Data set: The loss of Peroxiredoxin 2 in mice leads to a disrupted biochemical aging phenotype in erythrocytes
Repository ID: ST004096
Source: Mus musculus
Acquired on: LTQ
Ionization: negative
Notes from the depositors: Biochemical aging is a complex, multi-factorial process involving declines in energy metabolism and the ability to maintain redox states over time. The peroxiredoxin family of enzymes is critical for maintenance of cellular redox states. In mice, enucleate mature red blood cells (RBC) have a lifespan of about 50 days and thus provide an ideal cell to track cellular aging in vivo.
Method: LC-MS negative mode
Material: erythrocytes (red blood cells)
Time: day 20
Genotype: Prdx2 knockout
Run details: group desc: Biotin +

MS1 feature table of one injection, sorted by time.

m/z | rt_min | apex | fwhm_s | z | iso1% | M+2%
359.4 | 5.81 | 1.5e4 | 5 | - | - | -
696.5 | 5.81 | 1.1e4 | 3 | - | - | -
497.3 | 5.81 | 8.5e3 | 3 | - | - | -
240.2 | 5.81 | 7.9e3 | 5 | - | - | -
626.7 | 5.81 | 5.6e3 | 7 | - | - | -
708.5 | 5.81 | 4.7e3 | 3 | - | - | -
698.5 | 5.81 | 4.3e3 | 5 | - | - | -
233.2 | 5.82 | 1.4e4 | 6 | - | - | -
528.4 | 5.82 | 1.3e4 | 2 | - | - | -
678.3 | 5.82 | 7.5e3 | 10 | - | - | -
571.2 | 5.82 | 7.0e3 | 3 | - | - | -
323.3 | 5.82 | 5.8e3 | 10 | - | - | -
765.3 | 5.82 | 5.4e3 | 9 | - | - | -
408.5 | 5.82 | 5.4e3 | 6 | - | - | -
394.7 | 5.82 | 4.9e3 | 3 | - | - | -
484.5 | 5.82 | 4.5e3 | 9 | - | - | -
457.2 | 5.82 | 4.4e3 | 4 | - | - | -
482.5 | 5.82 | 4.0e3 | 4 | - | - | -
380.3 | 5.82 | 3.3e3 | 3 | - | - | -
663.8 | 5.82 | 1.4e4 | 12 | - | - | -
681.5 | 5.82 | 1.1e4 | 7 | - | - | -
750.7 | 5.82 | 8.1e3 | 4 | - | - | -
666.5 | 5.82 | 7.6e3 | 4 | - | - | -
842.0 | 5.82 | 6.8e3 | 3 | - | - | -
905.2 | 5.82 | 6.2e3 | 6 | - | - | -
698.0 | 5.82 | 4.9e3 | 3 | - | - | -
611.5 | 5.82 | 4.9e3 | 3 | - | - | -
904.3 | 5.82 | 3.5e3 | 2 | - | - | -
376.5 | 5.82 | 2.7e3 | 3 | - | - | -
435.5 | 5.82 | 2.4e3 | 2 | - | - | -
889.5 | 5.83 | 9.1e3 | 6 | - | - | -
400.1 | 5.83 | 8.2e3 | 4 | - | - | -
193.2 | 5.83 | 7.7e3 | 6 | - | - | -
676.7 | 5.83 | 7.4e3 | 9 | - | - | -
849.2 | 5.83 | 7.1e3 | 8 | - | - | -
237.2 | 5.83 | 6.3e3 | 8 | - | - | -
721.8 | 5.83 | 6.1e3 | 6 | - | - | -
410.5 | 5.83 | 5.9e3 | 8 | - | - | -
433.4 | 5.83 | 5.5e3 | 4 | - | - | -
302.2 | 5.83 | 5.4e3 | 5 | - | - | -
901.5 | 5.83 | 5.0e3 | 5 | - | - | -
322.5 | 5.83 | 5.0e3 | 12 | - | - | -
563.6 | 5.83 | 4.1e3 | 10 | - | - | -
300.9 | 5.84 | 1.3e4 | 3 | - | - | -
580.0 | 5.84 | 1.1e4 | 2 | - | - | -
694.6 | 5.84 | 1.0e4 | 4 | - | - | -
128.2 | 5.84 | 5.9e3 | 7 | - | - | -
814.5 | 5.84 | 4.0e3 | 2 | - | - | -
868.3 | 5.84 | 1.1e4 | 4 | - | - | -
890.2 | 5.84 | 5.7e3 | 7 | - | - | -
307.3 | 5.84 | 4.9e3 | 5 | - | - | -
566.4 | 5.84 | 3.8e3 | 7 | - | - | -
483.3 | 5.84 | 3.3e3 | 5 | - | - | -
535.5 | 5.84 | 3.3e3 | 4 | - | - | -
407.6 | 5.85 | 1.2e4 | 10 | - | - | -
326.5 | 5.85 | 1.2e4 | 13 | - | - | -
679.1 | 5.85 | 9.3e3 | 6 | - | - | -
421.4 | 5.85 | 7.7e3 | 5 | - | - | -
340.5 | 5.85 | 7.7e3 | 7 | - | - | -
795.4 | 5.85 | 7.1e3 | 7 | - | - | -
855.8 | 5.85 | 6.7e3 | 2 | - | - | -
249.3 | 5.85 | 6.1e3 | 19 | - | - | -
625.6 | 5.85 | 4.9e3 | 4 | - | - | -
735.4 | 5.85 | 4.8e3 | 5 | - | - | -
850.4 | 5.85 | 4.2e3 | 3 | - | - | -
523.4 | 5.85 | 3.8e3 | 7 | - | - | -
551.5 | 5.85 | 3.7e3 | 3 | - | - | -
737.7 | 5.85 | 3.0e3 | 2 | - | - | -
621.7 | 5.86 | 9.5e3 | 22 | - | - | -
647.8 | 5.86 | 8.7e3 | 21 | - | - | -
537.4 | 5.86 | 5.8e3 | 10 | - | - | -
389.1 | 5.86 | 4.4e3 | 7 | - | - | -
929.7 | 5.86 | 3.2e3 | 4 | - | - | -
397.1 | 5.86 | 1.2e4 | 5 | - | - | -
411.5 | 5.86 | 9.0e3 | 9 | - | - | -
436.4 | 5.86 | 6.7e3 | 2 | - | - | -
371.3 | 5.86 | 6.0e3 | 6 | - | - | -
545.3 | 5.86 | 5.8e3 | 2 | - | - | -
422.5 | 5.86 | 5.7e3 | 5 | - | - | -
391.2 | 5.86 | 5.3e3 | 4 | - | - | -
140.2 | 5.86 | 5.2e3 | 17 | - | - | -
204.2 | 5.86 | 4.7e3 | 11 | - | - | -
675.8 | 5.86 | 4.7e3 | 4 | - | - | -
787.6 | 5.86 | 4.3e3 | 2 | - | - | -
289.2 | 5.86 | 3.8e3 | 4 | - | - | -
668.8 | 5.86 | 3.6e3 | 4 | - | - | -
357.5 | 5.86 | 3.5e3 | 4 | - | - | -
749.4 | 5.86 | 3.4e3 | 4 | - | - | -
218.1 | 5.86 | 3.3e3 | 9 | - | - | -
701.6 | 5.86 | 3.2e3 | 4 | - | - | -
775.0 | 5.87 | 1.4e4 | 4 | - | - | -
396.4 | 5.87 | 1.3e4 | 6 | - | - | -
246.1 | 5.87 | 6.5e3 | 8 | - | - | -
474.5 | 5.87 | 6.5e3 | 6 | - | - | -
911.2 | 5.87 | 6.0e3 | 3 | - | - | -
536.7 | 5.87 | 5.5e3 | 3 | - | - | -
273.2 | 5.87 | 5.5e3 | 4 | - | - | -
891.2 | 5.87 | 4.9e3 | 4 | - | - | -
673.6 | 5.87 | 4.9e3 | 7 | - | - | -
362.4 | 5.87 | 4.6e3 | 4 | - | - | -
852.5 | 5.87 | 4.4e3 | 4 | - | - | -
671.3 | 5.87 | 3.7e3 | 4 | - | - | -
697.6 | 5.87 | 3.0e3 | 4 | - | - | -
450.4 | 5.87 | 2.7e3 | 3 | - | - | -
807.7 | 5.88 | 1.1e4 | 4 | - | - | -
708.9 | 5.88 | 7.6e3 | 3 | - | - | -
441.3 | 5.88 | 7.2e3 | 5 | - | - | -
622.7 | 5.88 | 7.2e3 | 3 | - | - | -
606.7 | 5.88 | 7.0e3 | 6 | 1 | 62 | -
908.3 | 5.88 | 5.3e3 | 5 | - | - | -
796.5 | 5.88 | 5.1e3 | 5 | - | - | -
394.6 | 5.88 | 4.8e3 | 4 | - | - | -
369.4 | 5.88 | 4.3e3 | 4 | - | - | -
287.3 | 5.88 | 4.0e3 | 6 | - | - | -
752.4 | 5.88 | 4.0e3 | 5 | - | - | -
275.2 | 5.88 | 3.8e3 | 3 | - | - | -
693.6 | 5.88 | 1.3e4 | 8 | - | - | -
152.2 | 5.88 | 1.3e4 | 42 | - | - | -
840.6 | 5.88 | 1.3e4 | 3 | - | - | -
336.5 | 5.88 | 9.5e3 | 3 | - | - | -
652.4 | 5.88 | 6.1e3 | 6 | - | - | -
710.1 | 5.88 | 5.7e3 | 5 | - | - | -
766.6 | 5.88 | 5.6e3 | 4 | - | - | -
606.1 | 5.88 | 4.9e3 | 4 | - | - | -
639.8 | 5.88 | 4.4e3 | 2 | - | - | -
667.2 | 5.89 | 1.1e4 | 3 | - | - | -
326.9 | 5.89 | 1.1e4 | 3 | - | - | -
329.5 | 5.89 | 9.4e3 | 3 | - | - | -
542.8 | 5.89 | 8.4e3 | 2 | - | - | -
481.4 | 5.89 | 8.3e3 | 3 | - | - | -
178.2 | 5.89 | 7.1e3 | 23 | - | - | -
665.6 | 5.89 | 6.6e3 | 6 | - | - | -
683.0 | 5.89 | 6.4e3 | 10 | - | - | -
525.8 | 5.89 | 6.0e3 | 3 | - | - | -
456.6 | 5.89 | 4.3e3 | 3 | - | - | -
753.5 | 5.89 | 3.2e3 | 2 | - | - | -
212.2 | 5.90 | 1.4e4 | 37 | - | - | -
650.8 | 5.90 | 1.2e4 | 5 | - | - | -
352.8 | 5.90 | 1.2e4 | 4 | - | - | -
570.0 | 5.90 | 1.2e4 | 2 | - | - | -
524.8 | 5.90 | 1.0e4 | 2 | - | - | -
507.2 | 5.90 | 6.8e3 | 11 | - | - | -
463.7 | 5.90 | 6.4e3 | 2 | - | - | -
482.3 | 5.90 | 5.6e3 | 5 | - | - | -
823.1 | 5.90 | 5.1e3 | 8 | - | - | -
917.9 | 5.90 | 4.2e3 | 4 | - | - | -
358.1 | 5.90 | 4.1e3 | 4 | - | - | -
156.2 | 5.90 | 3.7e3 | 6 | - | - | -
691.3 | 5.90 | 9.6e3 | 8 | - | - | -
556.1 | 5.90 | 9.0e3 | 4 | - | - | -
412.3 | 5.90 | 7.6e3 | 4 | - | - | -
640.6 | 5.90 | 5.1e3 | 4 | - | - | -
429.3 | 5.90 | 4.3e3 | 4 | - | - | -
893.6 | 5.90 | 3.4e3 | 6 | - | - | -
110.3 | 5.90 | 2.8e3 | 7 | - | - | -
793.7 | 5.91 | 1.5e4 | 6 | - | - | -
407.2 | 5.91 | 1.3e4 | 3 | - | - | -
871.2 | 5.91 | 1.1e4 | 2 | - | - | -
692.5 | 5.91 | 1.0e4 | 9 | - | - | -
420.4 | 5.91 | 9.3e3 | 15 | - | - | -
678.2 | 5.91 | 9.0e3 | 5 | - | - | -
690.4 | 5.91 | 8.8e3 | 2 | - | - | -
387.2 | 5.91 | 8.3e3 | 2 | - | - | -
867.9 | 5.91 | 7.2e3 | 4 | - | - | -
608.6 | 5.91 | 6.1e3 | 5 | - | - | -
705.6 | 5.91 | 5.7e3 | 6 | - | - | -
557.0 | 5.91 | 5.6e3 | 3 | - | - | -
274.5 | 5.91 | 4.8e3 | 3 | - | - | -
736.4 | 5.91 | 4.3e3 | 5 | - | - | -
376.2 | 5.91 | 4.2e3 | 4 | - | - | -
653.0 | 5.91 | 3.9e3 | 6 | - | - | -
726.5 | 5.91 | 3.9e3 | 4 | - | - | -
134.2 | 5.92 | 1.5e4 | 46 | - | - | -
680.1 | 5.92 | 1.2e4 | 5 | - | - | -
357.0 | 5.92 | 1.1e4 | 3 | - | - | -
461.3 | 5.92 | 8.0e3 | 6 | - | - | -
750.5 | 5.92 | 7.3e3 | 14 | - | - | -
342.4 | 5.92 | 6.1e3 | 6 | - | - | -
706.4 | 5.92 | 5.1e3 | 6 | - | - | -
683.9 | 5.92 | 4.4e3 | 7 | - | - | -
301.0 | 5.92 | 1.3e4 | 7 | - | - | -
716.9 | 5.92 | 1.1e4 | 2 | - | - | -
709.5 | 5.92 | 9.5e3 | 11 | - | - | -
863.5 | 5.92 | 7.0e3 | 6 | 1 | 77 | -
372.0 | 5.92 | 6.7e3 | 2 | - | - | -
462.5 | 5.92 | 5.5e3 | 13 | - | - | -
460.4 | 5.93 | 1.3e4 | 4 | - | - | -
397.6 | 5.93 | 1.3e4 | 4 | - | - | -
393.1 | 5.93 | 1.1e4 | 2 | - | - | -
695.2 | 5.93 | 1.0e4 | 5 | - | - | -
693.1 | 5.93 | 9.7e3 | 10 | - | - | -
251.3 | 5.93 | 8.5e3 | 6 | - | - | -
903.7 | 5.93 | 7.5e3 | 12 | 1 | 91 | -
396.8 | 5.93 | 7.0e3 | 4 | - | - | -
128.2 | 5.93 | 6.6e3 | 3 | - | - | -
778.3 | 5.93 | 6.6e3 | 6 | - | - | -
292.3 | 5.93 | 4.9e3 | 5 | - | - | -
784.2 | 5.93 | 3.6e3 | 3 | - | - | -
788.5 | 5.94 | 1.6e4 | 14 | - | - | -
419.5 | 5.94 | 1.1e4 | 20 | - | - | -
